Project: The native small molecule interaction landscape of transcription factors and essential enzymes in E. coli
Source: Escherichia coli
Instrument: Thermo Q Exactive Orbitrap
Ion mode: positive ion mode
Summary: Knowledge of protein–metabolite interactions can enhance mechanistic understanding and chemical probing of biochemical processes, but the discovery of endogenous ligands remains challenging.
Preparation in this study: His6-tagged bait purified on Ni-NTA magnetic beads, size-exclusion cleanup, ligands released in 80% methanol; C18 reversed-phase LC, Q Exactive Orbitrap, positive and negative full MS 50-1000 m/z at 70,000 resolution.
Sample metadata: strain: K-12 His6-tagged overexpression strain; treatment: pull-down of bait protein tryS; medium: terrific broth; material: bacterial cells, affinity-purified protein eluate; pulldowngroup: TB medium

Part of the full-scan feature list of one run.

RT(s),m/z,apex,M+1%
474,661.501,4.6e5,-
474,645.506,3.3e5,-
474,292.274,2.0e5,-
474,329.246,1.4e5,-
474,293.243,1.2e5,-
475,673.538,8.6e5,-
475,1377.015,1.1e5,-
476,118.259,1.5e5,-
478,717.564,3.8e5,-
479,761.590,3.0e5,-
480,877.776,8.3e4,-
480,164.127,8.1e4,-
482,569.491,4.9e5,-
484,118.151,2.1e5,-
485,118.095,1.7e5,-
486,516.472,3.7e5,-
487,642.399,3.3e5,-
487,390.285,1.2e5,-
492,333.204,1.7e5,-
494,182.190,1.5e5,-
494,315.230,1.3e5,-
496,242.283,4.9e7,18
496,612.503,4.5e5,-
496,142.159,2.7e5,-
496,625.553,1.6e5,-
497,500.370,1.6e6,-
497,118.156,9.8e5,-
497,118.225,1.7e5,-
497,518.311,1.5e5,-
497,186.221,1.2e5,-
498,164.143,1.5e5,-
499,748.555,5.8e5,-
499,704.529,5.3e5,-
499,792.581,3.4e5,-
499,421.272,1.1e5,-
499,693.532,9.7e4,-
500,660.503,4.4e5,50
500,616.477,3.0e5,-
500,676.497,2.5e5,-
501,487.392,2.9e5,-
501,632.472,2.2e5,-
501,199.216,1.8e5,-
503,1352.890,3.7e5,-
503,532.421,2.7e5,-
503,118.259,1.6e5,-
504,1000.682,4.9e6,51
504,1044.708,4.7e6,53
504,956.656,4.3e6,60
504,1088.734,3.6e6,64
504,912.630,3.3e6,58
504,1132.761,2.8e6,60
504,1060.703,2.5e6,69
504,972.651,2.2e6,55
504,1104.729,2.1e6,55
504,868.604,2.1e6,56
504,1176.787,2.0e6,-
504,1148.755,1.8e6,73
504,928.625,1.5e6,61
504,1192.781,1.2e6,78
504,1177.805,1.2e6,69
504,1220.813,1.2e6,-
504,1236.808,9.8e5,-
504,1264.840,8.5e5,-
504,884.598,8.3e5,56
504,1309.896,7.6e5,79
504,824.577,6.9e5,-
504,1308.867,6.3e5,-
504,1280.834,5.9e5,104
504,1353.922,5.7e5,78
504,389.282,4.8e5,30
504,1397.944,3.2e5,90
504,487.405,2.8e5,-
504,118.151,2.0e5,-
504,531.435,1.3e5,-
505,1016.677,2.6e6,60
505,1221.843,1.1e6,73
505,1265.873,8.6e5,73
505,1134.795,6.7e5,60
505,298.346,5.5e5,-
505,765.577,5.0e5,-
505,938.675,3.8e5,-
505,518.406,2.6e5,-
505,807.620,2.6e5,-
505,1441.970,2.0e5,-
505,425.376,1.5e5,-
507,970.671,4.7e5,-
507,910.643,4.6e5,-
507,895.652,4.0e5,-
507,1030.691,3.3e5,-
508,806.597,2.6e6,-
508,822.592,1.7e6,58
508,850.623,1.5e6,49
508,866.617,1.1e6,44
508,1014.697,4.7e5,64
508,926.644,2.3e5,-
508,1206.796,1.8e5,-
510,762.571,5.0e6,46
510,778.566,3.3e6,42
511,718.545,6.4e6,44
511,734.539,3.3e6,49
